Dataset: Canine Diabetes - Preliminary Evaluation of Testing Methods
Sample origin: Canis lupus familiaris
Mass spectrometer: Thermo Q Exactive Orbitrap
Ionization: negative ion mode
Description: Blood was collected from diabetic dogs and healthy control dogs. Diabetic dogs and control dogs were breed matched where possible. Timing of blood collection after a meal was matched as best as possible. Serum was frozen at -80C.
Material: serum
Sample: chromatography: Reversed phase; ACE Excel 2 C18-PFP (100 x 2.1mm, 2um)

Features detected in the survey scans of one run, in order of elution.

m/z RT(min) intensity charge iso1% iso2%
259.1184 9.32 1.0e5 1 14 -
357.1011 9.33 3.4e5 1 18 4
210.9450 9.33 1.2e5 - - -
274.9395 9.33 9.3e4 1 10 -
126.9951 9.33 1.4e5 1 10 30
200.1290 9.33 7.3e4 - - -
530.2791 9.34 7.5e4 1 39 -
197.0818 9.35 3.2e5 1 11 -
153.0920 9.35 9.2e4 1 6 -
248.9891 9.35 9.0e4 1 7 -
286.0730 9.35 8.5e4 1 17 -
279.0328 9.35 7.6e4 1 18 -
317.1138 9.35 7.0e4 1 18 -
179.0712 9.36 5.0e5 1 11 -
175.9593 9.36 1.8e5 - - -
273.1707 9.36 8.3e4 1 19 -
176.9603 9.36 7.4e4 - - -
243.1235 9.37 9.7e4 - - -
200.0926 9.38 1.8e5 1 12 -
415.1426 9.39 7.0e4 - - -
256.9656 9.39 9.4e4 - - -
79.9565 9.39 8.0e4 - - -
297.0046 9.39 7.3e4 1 20 -
266.9943 9.40 3.5e5 1 11 -
389.0909 9.40 6.0e5 1 21 6
88.9876 9.40 2.2e5 - - -
328.9647 9.40 1.2e5 1 12 -
119.0497 9.40 4.5e5 - - -
295.1548 9.41 1.1e5 1 18 -
334.9816 9.41 9.4e4 - - -
196.0074 9.41 4.1e5 1 9 5
158.9785 9.43 2.0e5 - - -
178.9489 9.43 1.2e5 - - -
93.0075 9.43 1.2e5 - - -
510.2527 9.43 8.6e4 1 30 -
173.0818 9.43 1.2e5 1 10 -
197.0819 9.43 9.3e4 1 12 -
153.0920 9.43 8.0e4 1 12 -
193.0353 9.44 7.6e4 - - -
214.1447 9.45 4.2e5 1 12 -
274.9801 9.45 9.0e4 - - -
88.9877 9.46 1.4e5 - - -
244.9821 9.46 7.5e4 1 13 13
182.9884 9.47 4.4e5 1 3 -
228.9939 9.47 1.2e5 - - -
169.0869 9.47 7.4e4 1 13 -
93.0074 9.47 1.1e5 - - -
227.0924 9.49 2.4e5 1 11 -
343.2123 9.49 2.3e5 1 21 -
411.2387 9.51 8.0e4 1 26 -
191.0747 9.51 7.3e4 1 12 -
385.1615 9.51 3.4e5 1 20 -
429.1400 9.51 1.3e5 1 18 -
439.1405 9.53 8.4e4 1 24 -
676.3369 9.53 5.9e5 1 37 13
98.0244 9.53 7.4e4 - - -
275.9462 9.54 1.4e5 1 10 12
93.0074 9.55 1.1e5 - - -
530.2790 9.56 1.1e5 1 32 11
159.1025 9.56 9.0e4 1 11 -
245.0122 9.56 2.9e5 1 9 -
215.0386 9.56 1.6e5 1 9 -
197.0818 9.56 7.8e4 1 11 -
212.0927 9.57 1.3e5 1 9 -
199.0975 9.57 5.9e5 1 12 1
221.0793 9.57 7.1e4 - - -
243.1235 9.58 1.8e5 1 14 -
225.0763 9.58 3.6e5 1 12 -
512.2683 9.59 3.9e5 1 30 -
441.1764 9.59 1.6e5 1 28 -
514.2848 9.59 1.6e5 1 30 8
93.0074 9.59 1.1e5 - - -
250.9017 9.60 1.6e5 - - -
252.8996 9.60 1.7e5 1 8 -
267.1349 9.60 7.4e4 1 12 -
273.1705 9.61 9.5e4 1 16 -
233.1294 9.61 8.3e4 1 15 -
357.1012 9.62 1.7e5 1 17 -
92.9276 9.63 7.1e4 - - -
343.2123 9.64 1.2e5 1 17 -
179.0712 9.65 2.1e5 1 10 -
88.9877 9.65 2.0e5 - - -
453.1765 9.65 1.5e5 1 27 -
129.9758 9.67 1.4e5 - - -
197.9631 9.67 9.3e4 - - -
146.9661 9.67 7.9e4 - - -
93.0074 9.68 1.0e5 - - -
225.0744 9.69 6.9e4 - - -
159.1026 9.69 4.9e5 1 9 -
167.1294 9.69 1.6e5 - - -
189.1131 9.69 9.3e4 - - -
237.1131 9.70 1.6e5 1 17 -
422.1390 9.71 8.0e4 1 23 -
88.9877 9.71 2.0e5 - - -
180.0221 9.72 9.8e4 1 13 34
171.1027 9.73 1.0e5 - - -
257.1394 9.73 7.6e4 1 13 -
229.0175 9.74 8.3e4 1 13 -
341.0310 9.74 3.3e5 1 15 5
403.0013 9.74 7.9e4 1 20 -
331.0020 9.74 7.0e4 1 14 38
93.0074 9.75 1.2e5 - - -
512.2684 9.76 1.6e5 1 31 -
313.0363 9.76 1.8e5 1 15 -
310.9308 9.77 1.1e5 - - -
498.2893 9.78 9.2e4 1 30 10
234.9836 9.78 2.6e5 1 9 37
93.0074 9.80 1.1e5 - - -
180.0664 9.80 8.6e4 1 12 -
387.1659 9.80 9.4e4 1 22 -
246.9738 9.81 2.5e5 1 9 -
245.1392 9.81 8.5e4 1 12 -
431.1739 9.82 1.1e5 1 27 6
435.2597 9.83 9.9e4 1 23 -
303.1448 9.83 9.0e4 1 18 -
88.9877 9.84 8.6e4 - - -
119.9470 9.84 1.3e5 - - -
223.0951 9.85 1.5e5 1 12 -
274.1117 9.86 2.8e5 1 15 5
146.9386 9.88 4.3e5 - - -
407.2073 9.88 3.8e5 1 25 4
397.1785 9.88 1.6e5 1 21 35
407.2797 9.88 8.6e4 1 25 -
234.0770 9.88 7.7e4 - - -
214.1448 9.89 2.3e5 1 12 -
93.0075 9.89 1.1e5 - - -
247.0101 9.89 7.4e4 - - -
496.2739 9.90 7.1e4 1 35 -
229.0617 9.90 4.9e5 1 13 -
211.0975 9.90 3.6e5 1 11 -
183.0661 9.91 1.5e5 1 10 -
151.0400 9.91 1.3e5 1 9 -
283.0256 9.92 1.6e5 - - -
225.1131 9.92 3.9e5 1 12 -
443.1559 9.92 2.8e5 1 23 5
207.0696 9.92 1.6e5 1 11 9
180.8996 9.92 1.2e5 - - -
313.1191 9.92 9.2e4 1 18 -
355.0711 9.92 9.1e4 1 19 -
293.1007 9.92 9.0e4 1 13 -
373.1502 9.93 7.9e4 1 17 -
343.2123 9.93 1.6e5 1 23 -
235.0950 9.93 1.0e5 1 16 -
512.2685 9.94 1.1e5 1 29 -
93.0075 9.95 1.1e5 - - -
415.1429 9.96 1.0e5 - - -
192.9284 9.96 8.3e4 - - -
298.8880 9.96 1.9e5 - - -
199.0080 9.96 1.5e5 1 9 30
209.0368 9.96 3.3e5 1 9 -
226.0270 9.96 2.0e5 1 10 -
134.0612 9.96 1.9e5 1 8 -
277.0241 9.96 1.4e5 1 10 -
178.0509 9.97 6.2e5 1 13 -
305.0881 9.97 1.6e5 1 17 -
199.0974 9.97 1.6e5 1 11 -
241.1080 9.97 1.3e5 1 11 -
146.9234 9.97 8.8e4 - - -
140.0433 9.97 5.3e5 - - -
347.1245 9.97 3.8e5 1 20 3
239.0901 9.97 2.3e5 1 15 -
301.0615 9.97 1.1e5 - - -
205.0117 9.98 7.7e4 - - -
582.2710 9.98 5.1e5 1 34 8
644.2422 9.98 9.6e4 1 35 -
572.2421 9.98 7.9e4 - - -
93.0341 9.99 8.1e4 - - -
255.1601 9.99 2.9e5 1 6 -
452.2298 9.99 8.7e4 - - -
407.9879 9.99 3.7e5 1 21 -
660.3414 9.99 9.9e4 - - -
158.8466 9.99 9.4e4 - - -
651.1404 10.00 1.7e5 - - -
411.0809 10.00 1.3e5 - - -
495.2709 10.00 9.6e4 - - -
376.1066 10.00 1.4e5 - - -
880.3181 10.00 2.8e5 1 57 -
211.0972 10.00 1.3e5 - - -
267.1239 10.00 1.2e5 - - -
155.0714 10.00 7.1e4 - - -
107.0495 10.00 4.5e5 1 7 -
378.0950 10.00 3.8e5 1 20 -
645.1970 10.00 2.7e5 1 41 -
222.1129 10.00 2.3e5 - - -
886.3357 10.01 2.8e5 1 51 -
365.0960 10.01 2.0e5 1 13 -
426.0488 10.01 1.6e5 - - -
406.9943 10.01 1.2e5 - - -
262.0176 10.01 1.0e5 - - -
364.1628 10.01 8.2e4 - - -
896.2911 10.01 7.0e4 - - -
225.0222 10.01 7.0e4 - - -
213.1129 10.01 3.8e5 1 15 -
648.3374 10.01 1.1e5 1 32 -
400.0483 10.01 8.1e4 - - -
98.9954 10.01 7.0e4 - - -
228.1600 10.02 4.0e5 - - -
367.2125 10.02 3.9e5 1 23 -
193.0895 10.02 2.1e5 - - -
651.2143 10.02 8.8e4 - - -
400.0780 10.02 7.3e4 - - -
361.1506 10.02 7.3e4 - - -
338.0776 10.02 5.5e5 1 22 34
713.1840 10.02 7.3e4 - - -
478.0642 10.02 1.4e5 - - -
416.0936 10.03 3.7e5 1 19 -
173.1181 10.03 5.2e5 1 10 -
239.0017 10.03 1.2e5 - - -
239.0921 10.03 4.7e5 1 14 -
319.1294 10.03 4.6e5 1 17 -
152.0717 10.03 1.1e5 - - -
166.9243 10.04 1.8e5 - - -
229.1442 10.04 1.3e5 1 12 -
178.9489 10.04 1.1e5 - - -
93.0074 10.05 1.2e5 - - -
232.1010 10.05 8.7e4 1 16 -
152.9785 10.05 8.0e4 - - -
122.0360 10.05 7.0e4 - - -
498.2894 10.06 3.0e5 1 31 9
347.2436 10.06 2.3e5 1 21 -
175.9594 10.06 1.6e5 - - -
164.9272 10.07 5.2e5 - - -
405.1915 10.07 2.2e5 1 23 5
158.9785 10.07 1.9e5 - - -
395.1627 10.07 1.9e5 1 23 34
146.9610 10.07 1.6e5 - - -
473.1786 10.07 7.6e4 1 28 -
178.0508 10.08 3.7e5 - - -
287.0592 10.08 1.3e5 1 14 -
164.9569 10.08 9.6e4 - - -
134.0611 10.08 7.2e4 - - -
415.1974 10.09 1.0e5 1 20 -
439.1607 10.09 1.4e5 1 26 -
229.0173 10.10 2.0e5 1 11 4
93.0074 10.10 1.1e5 - - -
357.1011 10.10 5.9e5 1 19 4
261.9847 10.11 2.7e5 - - -
279.1212 10.11 1.1e5 - - -
355.1396 10.11 1.0e5 1 28 -
310.9308 10.11 1.0e5 - - -
170.9442 10.12 8.3e4 - - -
201.1132 10.12 1.9e5 1 12 -
213.1131 10.12 8.5e4 1 11 -
242.9432 10.13 5.0e5 - - -
88.9877 10.13 1.4e5 - - -
93.0074 10.13 1.1e5 - - -
485.1773 10.13 7.8e4 1 24 -
213.0227 10.14 3.5e5 1 11 4
244.9946 10.14 2.5e5 - - -
143.0353 10.14 7.0e4 - - -
309.1013 10.15 1.2e5 1 13 -
180.9730 10.16 3.8e5 - - -
104.9537 10.16 1.8e5 - - -
163.1127 10.17 7.1e4 - - -
93.0074 10.18 1.2e5 - - -
273.0879 10.19 1.3e5 1 13 -
223.0974 10.21 1.6e5 1 15 -
304.9138 10.21 9.9e4 - - -
173.1182 10.21 1.1e5 1 8 -
197.0817 10.21 7.5e4 1 10 -
386.1641 10.22 2.2e5 1 24 5
239.0018 10.22 1.1e5 1 14 -
409.2229 10.22 7.4e4 1 28 -
93.0074 10.23 1.1e5 - - -
187.0975 10.23 8.4e4 1 11 -
232.9145 10.23 8.6e4 - - -
215.1286 10.23 7.0e4 - - -
347.2436 10.23 1.9e5 1 22 -
88.9877 10.24 3.5e5 - - -
109.0406 10.24 2.0e5 - - -
122.0361 10.24 1.3e5 - - -
107.0361 10.24 1.3e5 - - -
145.0517 10.24 1.1e5 - - -
136.0517 10.24 1.1e5 - - -
131.0361 10.24 1.0e5 - - -
163.0624 10.24 9.1e4 - - -
110.0359 10.24 8.8e4 - - -
125.0356 10.24 6.9e4 - - -
227.0901 10.25 7.0e4 - - -
317.1603 10.25 7.6e4 - - -
275.0230 10.25 7.4e4 - - -
93.0074 10.26 1.1e5 - - -
138.0196 10.28 3.0e5 1 7 -
453.2858 10.28 1.6e5 1 31 -
407.2799 10.28 1.4e5 1 28 -
93.0074 10.28 1.1e5 - - -
102.9566 10.29 4.9e5 - - -
213.1131 10.29 3.9e5 1 12 -
319.1297 10.29 1.3e5 1 19 -
88.9877 10.30 2.7e5 - - -
109.0406 10.30 1.5e5 1 7 -
122.0361 10.30 1.3e5 - - -
185.1182 10.30 8.9e4 1 10 -
136.0517 10.30 8.4e4 - - -
163.0625 10.30 7.5e4 - - -
110.0359 10.30 7.1e4 - - -
107.0360 10.31 9.9e4 - - -
215.1286 10.32 1.1e5 - - -
244.9946 10.33 1.6e5 1 11 10
225.1131 10.33 3.0e5 1 14 -
186.0560 10.33 2.8e5 1 12 -
215.0385 10.33 2.0e5 1 11 -
88.9877 10.34 3.5e5 - - -
437.2155 10.34 2.9e5 1 22 4
405.2048 10.34 1.4e5 1 23 50
169.0866 10.34 8.8e4 - - -
383.1345 10.34 7.9e4 1 19 -
259.1549 10.34 4.1e5 1 16 -
163.0764 10.36 8.7e4 1 6 -
449.2756 10.38 1.5e5 1 23 -
375.1671 10.38 9.9e4 1 23 -
264.0334 10.39 4.4e5 1 12 -
162.0560 10.39 1.0e5 - - -
239.0018 10.40 1.2e5 1 12 -
211.0975 10.41 1.2e5 1 12 -
225.1131 10.42 1.7e5 1 16 -
367.2123 10.42 1.0e5 1 23 -
427.1972 10.42 7.6e4 1 26 -
373.1685 10.43 8.7e4 - - -
237.0226 10.43 1.4e5 - - -
237.1108 10.43 7.5e4 - - -
297.0411 10.43 7.1e4 1 15 -
248.1290 10.44 4.3e5 1 15 -
223.0975 10.44 1.4e5 1 13 -
227.1288 10.45 1.8e5 1 14 -
415.1974 10.45 9.9e4 1 24 -
93.0074 10.46 1.2e5 - - -
449.2755 10.47 5.8e5 1 25 4
439.2467 10.47 1.9e5 1 26 37
429.2128 10.47 1.9e5 1 26 5
93.0074 10.48 1.1e5 - - -
275.0900 10.49 3.4e5 1 14 -
151.0400 10.50 9.8e4 - - -
301.0719 10.51 8.4e4 1 15 -
329.2331 10.52 2.6e5 1 20 -
287.1399 10.53 3.6e5 1 18 3
204.0664 10.53 1.1e5 1 15 -
181.0870 10.54 5.2e5 1 12 -
310.1635 10.55 2.0e5 1 14 -
278.1526 10.55 8.7e4 1 15 35
248.9602 10.55 1.6e5 - - -
173.1182 10.55 1.4e5 1 11 -
254.9790 10.55 4.1e5 1 12 10
257.1757 10.58 7.1e4 1 18 -
449.2756 10.59 5.8e5 1 23 5
439.2467 10.59 1.8e5 1 28 37
183.1025 10.60 4.4e5 1 10 -
441.1766 10.60 1.3e5 1 26 -
227.1288 10.62 1.9e5 1 13 -
169.0870 10.64 1.3e5 - - -
143.1077 10.64 9.1e4 1 10 -
187.0975 10.65 1.5e5 1 10 -
566.2765 10.67 1.0e5 1 33 12
197.9631 10.67 8.4e4 - - -
322.0807 10.68 7.3e4 1 14 -
115.0399 10.70 4.2e5 1 6 -
361.1266 10.70 1.6e5 1 19 -
177.0919 10.70 1.4e5 1 13 -
88.9877 10.73 3.7e5 - - -
227.1288 10.73 1.7e5 1 12 -
88.0036 10.73 1.0e5 - - -
98.0244 10.73 7.6e4 - - -
225.1495 10.75 1.3e5 1 14 -
437.2155 10.76 8.0e4 1 25 -
263.0559 10.77 1.1e5 1 17 -
125.0244 10.77 7.4e4 - - -
120.0125 10.78 8.2e4 - - -
146.9660 10.81 1.0e5 - - -
119.9470 10.81 1.3e5 - - -
93.0074 10.81 1.3e5 - - -
129.9758 10.81 1.6e5 - - -
556.3255 10.81 1.2e5 1 32 -
249.0225 10.82 8.7e4 1 15 -
169.0869 10.84 1.1e5 1 13 -
98.0244 10.84 7.5e4 - - -
324.9033 10.86 1.1e5 1 11 -
204.0665 10.86 1.2e5 1 17 -
313.1194 10.86 7.5e4 1 17 -
265.1078 10.87 2.4e5 - - -
303.1348 10.87 8.9e4 - - -
266.1164 10.87 1.9e5 - - -
356.0125 10.87 1.0e5 - - -
333.1452 10.87 9.9e4 - - -
314.1837 10.87 7.7e4 - - -
360.0975 10.88 5.5e5 1 15 -
366.1142 10.88 5.0e5 1 15 -
229.1443 10.88 3.4e5 - - -
157.0639 10.88 1.9e5 - - -
84.0810 10.88 1.5e5 - - -
376.0695 10.88 1.3e5 1 12 36
545.2396 10.88 9.5e4 1 33 -
674.3214 10.88 9.1e4 1 29 -
239.1288 10.88 8.7e4 1 11 -
461.2869 10.88 4.8e5 1 28 -
276.1449 10.88 4.3e5 1 13 -
419.2650 10.88 4.1e5 1 22 6
290.0951 10.88 2.1e5 1 16 -
326.1275 10.88 1.8e5 1 18 -
428.0846 10.88 1.5e5 - - -
551.2559 10.88 1.1e5 1 31 -
